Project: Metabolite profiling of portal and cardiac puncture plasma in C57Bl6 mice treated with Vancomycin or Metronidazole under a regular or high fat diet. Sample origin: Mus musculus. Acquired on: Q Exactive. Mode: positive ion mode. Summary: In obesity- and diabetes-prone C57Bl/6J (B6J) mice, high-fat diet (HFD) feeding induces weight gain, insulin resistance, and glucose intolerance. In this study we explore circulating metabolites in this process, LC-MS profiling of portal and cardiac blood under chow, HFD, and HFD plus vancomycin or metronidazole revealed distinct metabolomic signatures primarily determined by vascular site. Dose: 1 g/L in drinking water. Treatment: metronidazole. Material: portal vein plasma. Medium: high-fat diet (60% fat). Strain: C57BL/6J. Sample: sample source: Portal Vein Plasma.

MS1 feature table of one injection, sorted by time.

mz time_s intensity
713.060 159 5.3e5
151.005 159 5.2e5
711.063 159 4.4e5
173.068 159 4.1e5
223.025 159 4.1e5
468.386 159 3.3e5
244.062 159 2.0e5
482.402 159 1.9e5
497.057 159 1.8e5
158.092 159 1.8e5
295.046 159 1.6e5
117.090 159 1.6e5
228.158 159 2.3e5
135.101 160 3.9e5
172.077 160 1.8e5
144.981 161 4.0e5
146.979 161 2.1e5
200.127 162 3.8e5
172.065 162 2.3e5
784.658 162 2.3e5
219.075 163 2.2e5
194.080 165 2.7e5
259.187 167 3.4e5
186.111 168 2.1e5
74.060 169 4.8e5
342.042 169 1.7e5
128.053 169 3.8e5
174.111 169 3.7e5
263.104 169 2.9e5
232.117 169 2.0e5
189.061 169 1.9e5
247.106 170 2.6e6
250.986 170 3.1e5
233.090 170 2.2e5
201.101 170 1.9e5
340.045 170 3.9e5
292.163 171 2.4e5
177.042 171 1.6e5
229.096 172 1.5e5
181.052 172 7.7e5
217.055 172 2.8e5
165.111 172 2.4e5
700.566 173 2.2e5
179.039 173 1.6e5
243.096 173 6.3e5
338.047 173 5.2e5
717.054 173 2.5e5
174.050 173 2.4e5
709.066 173 2.5e5
237.168 175 2.7e5
144.981 177 4.7e5
146.979 177 2.4e5
137.070 178 5.8e5
715.057 178 4.6e5
221.120 180 4.8e5
448.048 180 2.1e5
99.043 180 4.3e5
76.272 180 3.1e5
81.033 180 4.7e5
179.127 180 3.8e5
337.173 180 2.7e5
160.132 180 1.9e5
404.261 180 1.6e5
117.054 181 8.0e5
76.272 181 3.3e5
499.054 181 2.2e5
285.045 181 1.9e5
114.037 181 2.5e5
446.051 181 3.2e5
245.075 182 8.6e5
444.054 182 3.2e5
336.050 182 2.9e5
262.036 182 2.0e5
229.080 182 1.7e5
144.981 183 8.0e5
146.979 183 4.4e5
131.533 183 2.7e5
112.895 183 1.6e5
76.272 184 3.3e5
97.039 184 3.8e5
76.271 184 2.9e5
91.021 185 2.0e5
111.055 186 6.6e5
355.260 187 7.9e5
76.272 187 4.0e5
374.274 187 3.0e5
348.124 187 3.0e5
111.055 187 7.9e5
144.981 187 3.6e5
146.979 187 1.8e5
347.121 188 1.5e6
427.322 188 1.3e6
373.271 188 1.1e6
454.350 188 2.7e5
111.055 190 7.6e5
208.096 190 2.9e5
269.184 190 1.3e6
251.101 190 8.7e5
212.163 190 7.3e5
144.981 190 3.5e5
